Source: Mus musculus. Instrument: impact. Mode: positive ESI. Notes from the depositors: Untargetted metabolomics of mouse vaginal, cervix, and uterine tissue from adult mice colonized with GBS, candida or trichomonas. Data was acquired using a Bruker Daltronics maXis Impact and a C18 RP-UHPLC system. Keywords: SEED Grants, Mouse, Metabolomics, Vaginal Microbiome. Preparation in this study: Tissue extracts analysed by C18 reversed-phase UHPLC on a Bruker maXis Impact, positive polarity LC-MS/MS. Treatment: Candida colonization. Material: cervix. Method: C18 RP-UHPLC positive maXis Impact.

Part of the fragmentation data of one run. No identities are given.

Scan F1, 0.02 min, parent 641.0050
mz,intensity
602.0217,100
603.0271,18
582.0171,14
540.0058,11
637.9816,10
518.0013,9
604.0258,6
641.0100,5

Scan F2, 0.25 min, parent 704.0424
mz,intensity
226.9498,100
158.9633,33
216.9223,27
322.8843,14
254.8973,14
232.8975,14
90.9773,13
234.8922,10
362.9233,10
242.9263,10
218.9188,9
314.8578,7
169.9866,7
450.8323,6
227.9544,5
342.8657,5
96.9210,5
574.7802,5
522.7647,4
410.8496,4
208.8918,4
448.7539,4
226.8991,4
644.0147,4
106.9521,4
454.7687,4
328.8294,4
246.8685,4

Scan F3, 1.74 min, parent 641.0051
mz,intensity
602.0202,100
582.0178,17
603.0235,16
518.0073,11
637.9742,8
540.0053,7
640.9990,7

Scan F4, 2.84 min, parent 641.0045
mz,intensity
602.0238,100
603.0204,18
622.0352,12
538.0128,8
539.9999,8
518.0130,7
637.9804,7
582.0135,7
562.0014,5

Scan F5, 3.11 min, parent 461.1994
mz,intensity
461.1996,100
459.1823,40
89.0592,2

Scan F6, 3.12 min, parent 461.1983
mz,intensity
461.1994,100
459.1816,51
129.1038,3
213.0819,3
133.0840,3

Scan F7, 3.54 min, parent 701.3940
mz,intensity
701.3962,100
644.0146,19
622.0276,9
129.1015,6
86.0963,6
602.0222,5
102.0568,4

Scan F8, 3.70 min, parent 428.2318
mz,intensity
428.2298,100
425.7207,14
133.0863,11
425.2269,11
89.0606,10
426.2222,6
321.1193,6
251.0775,5
403.2002,5
277.0839,4

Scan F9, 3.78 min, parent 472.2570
mz,intensity
472.2567,100
133.0862,15
469.2484,14
469.7516,11
89.0609,9
470.2499,5
177.1091,4
470.7431,4
218.0955,3

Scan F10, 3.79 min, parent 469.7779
mz,intensity
133.0850,100
123.1163,58
89.0611,58
144.0749,44
202.1056,38
447.2354,31
102.0926,29
120.0820,26
134.0901,25

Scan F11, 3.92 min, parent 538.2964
mz,intensity
538.2974,100
535.7905,9
535.2850,7
177.1130,6
89.0599,5
136.0740,4

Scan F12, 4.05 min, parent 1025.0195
mz,intensity
318.1656,100
465.2360,21
199.1058,19
319.1684,17
120.0803,16
185.1646,13
282.1452,12
300.1565,11
171.1118,7
221.1132,7
86.0983,7
1020.7653,5
1016.2590,5
213.1591,5
623.2993,4
466.2429,4
552.2625,4
908.9591,4
203.1053,4
320.1696,4
622.0233,4
70.0672,3
120.0628,3
941.4543,3
300.1935,3
1025.0099,3
824.1174,3
727.0497,3
